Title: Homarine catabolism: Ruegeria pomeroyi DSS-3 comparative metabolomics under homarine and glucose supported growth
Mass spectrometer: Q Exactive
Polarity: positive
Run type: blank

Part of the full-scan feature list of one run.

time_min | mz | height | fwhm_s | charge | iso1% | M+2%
2.53 | 131.0818 | 5.0e4 | 6 | - | - | -
2.53 | 153.0772 | 5.0e4 | 4 | - | - | -
2.53 | 232.1192 | 4.5e4 | 5 | - | - | -
2.53 | 130.0613 | 4.0e4 | 6 | - | - | -
2.53 | 69.0455 | 3.8e4 | 7 | - | - | -
2.53 | 195.0881 | 3.7e4 | 4 | - | - | -
2.53 | 143.0815 | 3.5e4 | 5 | - | - | -
2.53 | 142.0976 | 3.5e4 | 4 | - | - | -
2.53 | 250.1292 | 3.3e4 | 8 | - | - | -
2.53 | 156.1133 | 3.2e4 | 7 | - | - | -
2.53 | 226.1288 | 2.4e4 | 9 | - | - | -
2.53 | 210.1338 | 2.3e4 | 14 | - | - | -
2.53 | 144.0768 | 2.1e4 | 9 | - | - | -
2.53 | 228.1235 | 2.0e4 | 7 | - | - | -
2.53 | 155.0816 | 2.0e4 | 18 | - | - | -
2.53 | 198.1236 | 1.9e4 | 22 | - | - | -
2.53 | 84.0450 | 1.9e4 | 34 | - | - | -
2.53 | 72.0451 | 1.8e4 | 41 | - | - | -
2.53 | 120.0559 | 1.8e4 | 9 | - | - | -
2.53 | 100.0874 | 1.8e4 | 7 | - | - | -
2.53 | 154.0603 | 1.7e4 | 9 | - | - | -
2.53 | 227.3416 | 1.4e4 | 11 | - | - | -
2.53 | 132.0770 | 1.4e4 | 6 | - | - | -
2.54 | 87.0640 | 1.6e4 | 30 | - | - | -
2.59 | 170.9699 | 2.9e4 | 15 | - | - | -
2.59 | 145.9856 | 2.6e4 | 48 | - | - | -
2.59 | 278.2027 | 1.6e4 | 51 | - | - | -
2.60 | 189.1234 | 1.3e4 | 9 | - | - | -
2.64 | 101.0350 | 1.6e4 | 60 | - | - | -
2.64 | 250.1783 | 1.5e4 | 37 | - | - | -
2.64 | 334.3107 | 1.4e4 | 7 | - | - | -
2.65 | 91.0296 | 1.1e5 | 93 | - | - | -
2.65 | 199.1806 | 1.6e4 | 83 | - | - | -
2.67 | 115.1233 | 1.9e4 | 190 | - | - | -
2.67 | 424.3634 | 1.6e4 | 37 | - | - | -
2.67 | 204.1867 | 1.5e4 | 19 | - | - | -
2.67 | 317.1917 | 1.3e4 | 25 | - | - | -
2.68 | 112.0621 | 3.7e4 | 18 | - | - | -
2.68 | 133.0636 | 2.4e4 | 23 | - | - | -
2.68 | 140.9592 | 1.6e4 | 16 | - | - | -
2.68 | 170.1540 | 1.4e4 | 10 | - | - | -
2.70 | 356.8805 | 1.9e4 | 40 | - | - | -
2.70 | 144.0808 | 1.5e4 | 16 | - | - | -
2.70 | 225.1965 | 1.4e4 | 28 | - | - | -
2.72 | 137.0823 | 1.4e5 | 9 | - | - | -
2.72 | 124.0871 | 1.3e5 | 4 | - | - | -
2.72 | 136.0871 | 1.1e5 | 4 | - | - | -
2.72 | 154.0975 | 6.9e4 | 6 | - | - | -
2.72 | 149.0823 | 6.4e4 | 9 | - | - | -
2.72 | 152.0819 | 5.8e4 | 4 | - | - | -
2.72 | 128.0820 | 4.3e4 | 4 | - | - | -
2.72 | 169.1084 | 4.3e4 | 6 | - | - | -
2.72 | 108.0563 | 4.2e4 | 3 | - | - | -
2.72 | 150.1027 | 3.8e4 | 6 | - | - | -
2.72 | 96.0562 | 3.2e4 | 6 | - | - | -
2.72 | 120.0559 | 2.2e4 | 7 | - | - | -
2.72 | 141.1023 | 2.0e4 | 5 | - | - | -
2.72 | 203.1064 | 1.4e4 | 13 | - | - | -
2.72 | 139.1118 | 1.4e4 | 5 | - | - | -
2.72 | 68.0502 | 1.3e4 | 28 | - | - | -
2.73 | 151.0916 | 5.7e4 | 24 | - | - | -
2.73 | 114.0554 | 1.5e4 | 20 | - | - | -
2.75 | 115.0695 | 2.6e4 | 20 | - | - | -
2.75 | 262.1438 | 1.4e4 | 23 | - | - | -
2.78 | 334.3105 | 1.6e4 | 22 | - | - | -
2.78 | 188.1282 | 1.6e4 | 41 | - | - | -
2.78 | 380.3370 | 1.6e4 | 22 | - | - | -
2.78 | 212.1646 | 1.4e4 | 34 | - | - | -
2.80 | 398.3743 | 1.4e4 | 41 | - | - | -
2.81 | 148.0394 | 1.5e4 | 37 | - | - | -
2.89 | 97.0401 | 5.2e4 | 154 | - | - | -
2.89 | 151.1231 | 1.4e4 | 25 | - | - | -
2.92 | 416.8615 | 1.7e4 | 15 | - | - | -
2.92 | 82.0487 | 1.6e4 | 12 | - | - | -
2.94 | 311.2329 | 2.2e4 | 77 | - | - | -
2.94 | 79.0423 | 1.3e4 | 41 | - | - | -
2.95 | 367.3322 | 1.8e4 | 53 | - | - | -
2.95 | 227.2006 | 1.4e4 | 48 | - | - | -
2.97 | 195.1129 | 1.4e4 | 11 | - | - | -
2.99 | 69.0455 | 8.4e4 | 19 | - | - | -
3.02 | 408.3685 | 1.3e4 | 31 | - | - | -
3.03 | 144.0656 | 5.4e4 | 114 | - | - | -
3.05 | 139.0504 | 3.9e4 | 81 | - | - | -
3.05 | 98.9847 | 3.8e4 | 36 | - | - | -
3.05 | 242.1582 | 1.4e4 | 58 | - | - | -
3.07 | 168.0962 | 3.4e4 | 29 | - | - | -
3.07 | 349.0044 | 1.8e4 | 20 | - | - | -
3.07 | 240.1708 | 1.4e4 | 9 | - | - | -
3.08 | 131.0755 | 1.1e5 | 14 | - | - | -
3.08 | 175.0393 | 9.1e4 | 20 | - | - | -
3.08 | 216.0664 | 6.3e4 | 20 | - | - | -
3.08 | 235.0807 | 6.1e4 | 26 | - | - | -
3.08 | 236.0729 | 3.8e4 | 31 | - | - | -
3.08 | 199.1694 | 2.5e4 | 10 | - | - | -
3.08 | 275.1036 | 2.1e4 | 28 | - | - | -
3.08 | 191.1643 | 2.1e4 | 13 | - | - | -
3.08 | 340.2678 | 1.9e4 | 165 | - | - | -
3.08 | 144.1384 | 1.9e4 | 32 | - | - | -
3.08 | 305.1072 | 1.7e4 | 13 | - | - | -
3.08 | 191.0132 | 1.7e4 | 15 | - | - | -
3.08 | 335.1578 | 1.7e4 | 88 | - | - | -
3.08 | 266.1600 | 1.5e4 | 7 | - | - | -
3.08 | 149.1174 | 1.5e4 | 31 | - | - | -
3.08 | 142.1170 | 1.4e4 | 20 | - | - | -
3.08 | 286.2377 | 1.3e4 | 27 | - | - | -
3.08 | 185.1537 | 1.3e4 | 22 | - | - | -
3.10 | 188.0320 | 2.1e4 | 38 | - | - | -
3.10 | 98.0969 | 1.9e4 | 47 | - | - | -
3.10 | 257.1499 | 1.8e4 | 40 | - | - | -
3.10 | 227.3320 | 1.4e4 | 30 | - | - | -
3.11 | 194.1541 | 1.7e4 | 27 | - | - | -
3.11 | 220.1697 | 1.4e4 | 48 | - | - | -
3.13 | 126.1028 | 1.4e5 | 4 | - | - | -
3.13 | 127.0868 | 1.3e5 | 4 | - | - | -
3.13 | 115.0869 | 1.2e5 | 4 | - | - | -
3.13 | 153.0772 | 1.2e5 | 5 | - | - | -
3.13 | 111.0557 | 1.2e5 | 5 | - | - | -
3.13 | 176.0929 | 1.2e5 | 6 | - | - | -
3.13 | 84.0563 | 1.2e5 | 4 | - | - | -
3.13 | 100.0511 | 1.2e5 | 4 | - | - | -
3.13 | 102.0667 | 1.2e5 | 4 | - | - | -
3.13 | 103.0871 | 1.0e5 | 5 | - | - | -
3.13 | 202.1087 | 1.0e5 | 5 | - | - | -
3.13 | 195.0880 | 9.8e4 | 4 | - | - | -
3.13 | 139.0867 | 9.3e4 | 7 | - | - | -
3.13 | 145.0973 | 9.2e4 | 4 | - | - | -
3.13 | 131.0817 | 8.9e4 | 3 | - | - | -
3.13 | 123.0555 | 8.8e4 | 8 | - | - | -
3.13 | 96.0562 | 8.8e4 | 4 | - | - | -
3.13 | 232.1193 | 8.6e4 | 4 | - | - | -
3.13 | 192.1242 | 7.4e4 | 5 | - | - | -
3.13 | 143.0816 | 6.6e4 | 7 | - | - | -
3.13 | 99.0922 | 6.4e4 | 4 | - | - | -
3.13 | 107.0608 | 6.1e4 | 8 | - | - | -
3.13 | 216.1241 | 5.9e4 | 5 | - | - | -
3.13 | 203.1042 | 5.9e4 | 4 | - | - | -
3.13 | 204.1242 | 5.9e4 | 4 | - | - | -
3.13 | 155.0815 | 5.6e4 | 7 | - | - | -
3.13 | 141.0659 | 5.6e4 | 4 | - | - | -
3.13 | 111.0669 | 5.4e4 | 4 | - | - | -
3.13 | 93.0453 | 4.9e4 | 48 | - | - | -
3.13 | 120.0559 | 4.5e4 | 5 | - | - | -
3.13 | 157.0973 | 3.8e4 | 7 | - | - | -
3.13 | 121.0763 | 3.7e4 | 5 | - | - | -
3.13 | 85.0403 | 3.7e4 | 5 | - | - | -
3.13 | 169.0721 | 3.5e4 | 3 | - | - | -
3.13 | 100.0874 | 3.4e4 | 6 | - | - | -
3.13 | 113.0462 | 3.4e4 | 179 | - | - | -
3.13 | 210.1345 | 3.2e4 | 7 | - | - | -
3.13 | 113.1077 | 3.1e4 | 25 | - | - | -
3.13 | 115.0505 | 3.0e4 | 22 | - | - | -
3.13 | 114.0553 | 3.0e4 | 9 | - | - | -
3.13 | 117.1026 | 2.6e4 | 7 | - | - | -
3.13 | 84.0451 | 2.6e4 | 16 | - | - | -
3.13 | 127.0504 | 2.6e4 | 10 | - | - | -
3.13 | 159.0765 | 2.4e4 | 18 | - | - | -
3.13 | 262.1435 | 2.4e4 | 17 | - | - | -
3.13 | 228.1233 | 2.2e4 | 13 | - | - | -
3.13 | 169.0973 | 2.2e4 | 8 | - | - | -
3.13 | 153.1023 | 2.0e4 | 11 | - | - | -
3.13 | 196.0812 | 2.0e4 | 8 | - | - | -
3.13 | 170.1289 | 2.0e4 | 31 | - | - | -
3.13 | 221.1378 | 1.9e4 | 9 | - | - | -
3.13 | 102.0554 | 1.8e4 | 35 | - | - | -
3.13 | 161.0924 | 1.7e4 | 14 | - | - | -
3.14 | 89.0715 | 6.5e4 | 5 | - | - | -
3.14 | 153.0574 | 2.7e4 | 14 | - | - | -
3.14 | 82.0488 | 1.3e4 | 24 | - | - | -
3.16 | 80.9485 | 1.9e4 | 21 | - | - | -
3.16 | 217.1590 | 1.6e4 | 15 | - | - | -
3.18 | 342.2026 | 3.3e4 | 40 | - | - | -
3.18 | 193.0084 | 1.6e4 | 12 | - | - | -
3.18 | 189.0735 | 1.3e4 | 19 | - | - | -
3.19 | 332.1622 | 2.1e4 | 76 | - | - | -
3.19 | 218.2115 | 1.5e4 | 42 | - | - | -
3.19 | 383.2177 | 1.4e4 | 31 | - | - | -
3.19 | 106.0656 | 1.4e4 | 22 | - | - | -
3.21 | 181.1700 | 1.4e4 | 24 | - | - | -
3.22 | 257.0632 | 3.2e4 | 27 | - | - | -
3.22 | 279.8896 | 2.9e4 | 63 | - | - | -
3.22 | 198.1126 | 1.3e4 | 39 | - | - | -
3.26 | 262.1244 | 2.5e4 | 126 | - | - | -
3.26 | 87.0640 | 1.4e4 | 30 | - | - | -
3.27 | 176.1266 | 1.5e4 | 10 | - | - | -
3.29 | 175.0976 | 3.3e4 | 6 | - | - | -
3.29 | 169.1086 | 3.0e4 | 10 | - | - | -
3.29 | 168.0769 | 1.7e4 | 8 | - | - | -
3.29 | 124.1034 | 1.4e4 | 34 | - | - | -
3.30 | 122.0715 | 9.2e4 | 3 | - | - | -
3.30 | 137.0823 | 8.9e4 | 5 | - | - | -
3.30 | 136.0870 | 5.9e4 | 4 | - | - | -
3.30 | 154.0975 | 4.7e4 | 5 | - | - | -
3.30 | 148.0870 | 2.8e4 | 9 | - | - | -
3.30 | 176.0926 | 2.5e4 | 4 | - | - | -
3.30 | 216.1238 | 1.9e4 | 10 | - | - | -
3.30 | 131.0817 | 1.4e4 | 14 | - | - | -
3.30 | 251.1271 | 1.3e4 | 8 | - | - | -
3.32 | 126.0551 | 1.3e4 | 22 | - | - | -
3.35 | 300.1693 | 2.6e4 | 22 | - | - | -
3.37 | 121.0400 | 3.5e4 | 26 | - | - | -
3.37 | 277.8904 | 2.2e4 | 74 | - | - | -
3.37 | 478.8653 | 1.8e4 | 23 | - | - | -
3.37 | 225.1964 | 1.6e4 | 23 | - | - | -
3.37 | 172.1333 | 1.4e4 | 25 | - | - | -
3.37 | 325.8656 | 1.3e4 | 9 | - | - | -
3.38 | 186.1126 | 1.7e4 | 53 | - | - | -
3.38 | 227.2006 | 1.6e4 | 148 | - | - | -
3.38 | 408.3682 | 1.4e4 | 27 | - | - | -
3.38 | 125.0964 | 1.3e4 | 17 | - | - | -
3.40 | 82.0658 | 1.5e4 | 31 | - | - | -
3.40 | 193.0085 | 1.3e4 | 23 | - | - | -
3.41 | 194.1541 | 1.5e4 | 51 | - | - | -
3.43 | 360.3238 | 1.6e4 | 67 | - | - | -
3.43 | 78.9564 | 1.4e4 | 38 | - | - | -
3.46 | 137.0823 | 8.9e4 | 6 | - | - | -
3.46 | 136.0871 | 4.7e4 | 4 | - | - | -
3.46 | 108.0560 | 3.1e4 | 6 | - | - | -
3.46 | 131.1625 | 1.6e4 | 15 | - | - | -
3.48 | 164.1071 | 1.5e4 | 21 | - | - | -
3.49 | 132.0558 | 1.4e4 | 57 | - | - | -
3.49 | 268.1544 | 1.3e4 | 11 | - | - | -
3.52 | 152.0676 | 5.5e4 | 16 | - | - | -
3.52 | 278.9032 | 2.7e4 | 78 | - | - | -
3.52 | 318.3003 | 1.3e4 | 21 | - | - | -
3.54 | 237.1962 | 1.6e4 | 67 | - | - | -
3.54 | 169.1224 | 1.5e4 | 78 | - | - | -
3.54 | 189.0952 | 1.4e4 | 9 | - | - | -
3.54 | 227.3264 | 1.4e4 | 12 | - | - | -
3.56 | 168.0656 | 1.6e4 | 31 | - | - | -
3.56 | 423.1824 | 1.4e4 | 7 | - | - | -
3.57 | 125.0792 | 3.3e4 | 17 | - | - | -
3.57 | 224.0755 | 2.0e4 | 19 | - | - | -
3.57 | 444.2391 | 1.8e4 | 53 | - | - | -
3.57 | 155.0536 | 1.5e4 | 23 | - | - | -
3.60 | 122.0715 | 1.3e5 | 4 | - | - | -
3.60 | 126.0664 | 1.2e5 | 4 | - | - | -
3.60 | 84.0563 | 1.1e5 | 4 | - | - | -
3.60 | 89.0715 | 1.1e5 | 4 | - | - | -
3.60 | 113.0713 | 9.9e4 | 4 | - | - | -
3.60 | 103.0870 | 9.9e4 | 4 | - | - | -
3.60 | 145.0973 | 9.5e4 | 4 | - | - | -
3.60 | 126.1028 | 9.2e4 | 4 | - | - | -
3.60 | 128.0820 | 9.1e4 | 4 | - | - | -
3.60 | 115.0869 | 8.6e4 | 4 | - | - | -
3.60 | 136.0870 | 8.1e4 | 6 | - | - | -
3.60 | 100.0510 | 7.3e4 | 4 | - | - | -
3.60 | 69.0455 | 6.6e4 | 6 | - | - | -
3.60 | 152.0820 | 5.3e4 | 5 | - | - | -
3.60 | 143.0816 | 4.7e4 | 7 | - | - | -
3.60 | 202.1084 | 2.8e4 | 7 | - | - | -
3.60 | 129.1025 | 2.3e4 | 11 | - | - | -
3.60 | 118.0617 | 1.8e4 | 13 | - | - | -
3.60 | 211.1078 | 1.6e4 | 57 | - | - | -
3.60 | 153.1023 | 1.5e4 | 13 | - | - | -
3.60 | 105.0689 | 1.4e4 | 25 | - | - | -
3.62 | 246.2428 | 1.4e4 | 43 | - | - | -
3.62 | 371.3634 | 1.4e4 | 21 | - | - | -
3.63 | 172.0909 | 1.2e5 | 21 | - | - | -
3.63 | 154.0499 | 9.5e4 | 29 | - | - | -
3.63 | 170.1002 | 3.9e4 | 19 | - | - | -
3.63 | 133.0635 | 2.8e4 | 40 | - | - | -
3.63 | 446.2388 | 1.5e4 | 31 | - | - | -
3.63 | 229.2356 | 1.3e4 | 23 | - | - | -
3.65 | 154.0802 | 8.8e4 | 18 | - | - | -
3.65 | 231.9854 | 3.6e4 | 22 | - | - | -
3.65 | 352.2594 | 1.6e4 | 23 | - | - | -
3.65 | 183.1017 | 1.4e4 | 126 | - | - | -
3.67 | 124.0395 | 6.7e4 | 44 | - | - | -
3.67 | 134.0602 | 5.9e4 | 15 | - | - | -
3.67 | 380.3371 | 1.8e4 | 149 | - | - | -
3.68 | 127.0727 | 5.0e4 | 5 | - | - | -
3.68 | 222.1125 | 1.9e4 | 88 | - | - | -
3.68 | 174.9421 | 1.6e4 | 38 | - | - | -
3.70 | 173.1001 | 4.3e4 | 12 | - | - | -
3.70 | 424.3633 | 1.8e4 | 34 | - | - | -
3.70 | 423.1828 | 1.5e4 | 40 | - | - | -
3.70 | 153.1274 | 1.4e4 | 8 | - | - | -
3.71 | 172.0968 | 1.9e4 | 13 | - | - | -
3.71 | 218.1540 | 1.4e4 | 12 | - | - | -
3.71 | 200.1282 | 1.4e4 | 24 | - | - | -
3.71 | 257.2224 | 1.3e4 | 38 | - | - | -
3.73 | 103.0870 | 1.4e5 | 4 | - | - | -
3.73 | 84.0563 | 1.3e5 | 4 | - | - | -
3.73 | 114.0665 | 1.2e5 | 4 | - | - | -
3.73 | 113.0713 | 1.2e5 | 4 | - | - | -
3.73 | 126.1028 | 1.2e5 | 5 | - | - | -
3.73 | 115.0869 | 1.2e5 | 4 | - | - | -
3.73 | 145.0972 | 1.1e5 | 4 | - | - | -
3.73 | 125.0824 | 1.1e5 | 8 | - | - | -
3.73 | 156.0768 | 1.1e5 | 6 | - | - | -
3.73 | 141.0659 | 1.1e5 | 19 | - | - | -
3.73 | 111.0920 | 1.0e5 | 4 | - | - | -
3.73 | 100.0510 | 9.7e4 | 4 | - | - | -
3.73 | 127.0867 | 9.2e4 | 4 | - | - | -
3.73 | 125.0711 | 9.2e4 | 4 | - | - | -
3.73 | 103.0507 | 5.6e4 | 4 | - | - | -
3.73 | 209.1022 | 4.8e4 | 17 | - | - | -
3.73 | 117.1025 | 4.8e4 | 5 | - | - | -
3.73 | 127.0616 | 4.7e4 | 4 | - | - | -
3.73 | 143.0815 | 4.7e4 | 4 | - | - | -
3.73 | 156.1132 | 4.4e4 | 5 | - | - | -
3.73 | 130.0612 | 4.3e4 | 4 | - | - | -
3.73 | 100.0398 | 4.2e4 | 177 | - | - | -
3.73 | 195.0879 | 4.2e4 | 4 | - | - | -
3.73 | 150.1026 | 4.2e4 | 4 | - | - | -
3.73 | 168.0768 | 4.1e4 | 6 | - | - | -
3.73 | 148.0868 | 3.7e4 | 4 | - | - | -
3.73 | 108.0560 | 3.5e4 | 4 | - | - | -
3.73 | 159.0765 | 3.3e4 | 11 | - | - | -
3.73 | 139.0866 | 3.3e4 | 7 | - | - | -
3.73 | 124.0759 | 3.2e4 | 17 | - | - | -
3.73 | 76.0764 | 3.1e4 | 9 | - | - | -
3.73 | 226.1287 | 2.9e4 | 14 | - | - | -
3.73 | 164.0668 | 2.5e4 | 7 | - | - | -
3.73 | 203.1058 | 2.4e4 | 6 | - | - | -
3.73 | 170.1289 | 2.0e4 | 31 | - | - | -
3.73 | 105.0682 | 2.0e4 | 127 | - | - | -
3.73 | 204.1236 | 1.8e4 | 6 | - | - | -
3.73 | 257.1497 | 1.8e4 | 20 | - | - | -
3.73 | 468.3897 | 1.5e4 | 43 | - | - | -
3.75 | 160.0605 | 3.4e4 | 24 | - | - | -
3.75 | 158.0965 | 1.4e4 | 8 | - | - | -
3.76 | 133.0636 | 2.5e4 | 24 | - | - | -
3.78 | 304.2845 | 1.7e4 | 25 | - | - | -
3.79 | 112.0621 | 7.6e4 | 14 | - | - | -
3.79 | 96.0561 | 3.4e4 | 20 | - | - | -
3.79 | 86.0970 | 2.1e4 | 19 | - | - | -
3.79 | 144.0808 | 1.7e4 | 29 | - | - | -
3.79 | 106.0656 | 1.5e4 | 107 | - | - | -
3.79 | 408.3682 | 1.3e4 | 21 | - | - | -
3.81 | 252.1092 | 3.0e4 | 29 | - | - | -
3.81 | 272.2584 | 1.6e4 | 97 | - | - | -
3.81 | 97.0514 | 1.4e4 | 16 | - | - | -
3.86 | 399.9113 | 2.2e4 | 39 | - | - | -
3.87 | 116.0709 | 1.1e5 | 24 | - | - | -
3.87 | 120.0559 | 2.6e4 | 12 | - | - | -
3.87 | 259.1475 | 1.9e4 | 25 | - | - | -
3.87 | 151.1231 | 1.6e4 | 88 | - | - | -
3.87 | 360.3234 | 1.3e4 | 28 | - | - | -
3.87 | 102.0554 | 1.3e4 | 37 | - | - | -
3.89 | 142.1170 | 1.9e4 | 27 | - | - | -
3.89 | 424.3633 | 1.8e4 | 18 | - | - | -
3.89 | 432.2381 | 1.6e4 | 11 | - | - | -
3.90 | 107.0859 | 1.7e4 | 27 | - | - | -
3.90 | 446.2386 | 1.6e4 | 26 | - | - | -
3.90 | 220.1697 | 1.4e4 | 106 | - | - | -
3.92 | 191.0703 | 2.3e4 | 6 | - | - | -
3.92 | 67.0298 | 1.9e4 | 109 | - | - | -
3.93 | 199.1806 | 1.5e4 | 78 | - | - | -
3.93 | 276.1079 | 1.5e4 | 14 | - | - | -
3.93 | 191.1279 | 1.5e4 | 43 | - | - | -
3.93 | 150.0853 | 1.4e4 | 26 | - | - | -
3.93 | 240.1706 | 1.4e4 | 32 | - | - | -
3.95 | 398.3742 | 1.5e4 | 35 | - | - | -
3.95 | 214.1437 | 1.4e4 | 48 | - | - | -
3.97 | 191.1642 | 1.7e4 | 42 | - | - | -
3.97 | 275.1035 | 1.3e4 | 11 | - | - | -
3.98 | 256.2635 | 4.1e4 | 257 | - | - | -
3.98 | 325.8653 | 2.0e4 | 32 | - | - | -
3.98 | 189.9552 | 1.7e4 | 59 | - | - | -
4.00 | 218.0727 | 3.1e4 | 29 | - | - | -
4.00 | 284.2949 | 1.6e4 | 96 | - | - | -
4.02 | 108.9046 | 6.6e4 | 53 | - | - | -
4.02 | 205.9843 | 2.6e4 | 35 | - | - | -
4.02 | 194.0674 | 2.5e4 | 22 | - | - | -
4.02 | 321.8658 | 2.1e4 | 27 | - | - | -
4.02 | 94.0531 | 1.5e4 | 23 | - | - | -
4.02 | 344.2988 | 1.4e4 | 6 | - | - | -
4.03 | 106.9049 | 7.3e4 | 61 | - | - | -
4.03 | 122.0604 | 1.4e4 | 35 | - | - | -
4.05 | 228.2323 | 8.8e4 | 89 | - | - | -
4.05 | 323.8656 | 4.0e4 | 32 | - | - | -
4.05 | 258.2792 | 2.1e4 | 64 | - | - | -
4.05 | 164.1071 | 1.9e4 | 19 | - | - | -
4.05 | 286.2378 | 1.3e4 | 77 | - | - | -
4.06 | 189.9611 | 8.4e4 | 57 | - | - | -
4.06 | 207.9839 | 3.4e4 | 29 | - | - | -
4.06 | 167.0816 | 2.5e4 | 18 | - | - | -
4.06 | 397.9124 | 2.4e4 | 38 | - | - | -
4.06 | 356.8805 | 1.7e4 | 80 | - | - | -
4.06 | 166.0500 | 1.7e4 | 103 | - | - | -
4.06 | 212.1646 | 1.6e4 | 5 | - | - | -
4.06 | 200.1282 | 1.3e4 | 7 | - | - | -
4.08 | 228.0689 | 3.4e4 | 224 | - | - | -
4.08 | 187.1442 | 1.6e4 | 67 | - | - | -
4.08 | 259.1694 | 1.5e4 | 35 | - | - | -
4.08 | 295.2101 | 1.4e4 | 61 | - | - | -
4.09 | 132.0445 | 2.0e4 | 11 | - | - | -
4.09 | 337.3295 | 1.7e4 | 26 | - | - | -
4.09 | 191.9549 | 1.7e4 | 59 | - | - | -
4.09 | 105.0701 | 1.5e4 | 20 | - | - | -
4.09 | 200.1645 | 1.3e4 | 12 | - | - | -
4.09 | 228.1231 | 1.3e4 | 45 | - | - | -
4.11 | 180.1212 | 1.0e5 | 9 | - | - | -
4.11 | 230.2479 | 8.4e4 | 50 | - | - | -
4.11 | 161.1286 | 8.1e4 | 8 | - | - | -
4.11 | 132.0777 | 3.5e4 | 9 | - | - | -
4.11 | 145.0721 | 3.0e4 | 25 | - | - | -
4.11 | 163.0946 | 2.7e4 | 7 | - | - | -
4.11 | 186.1854 | 2.5e4 | 39 | - | - | -
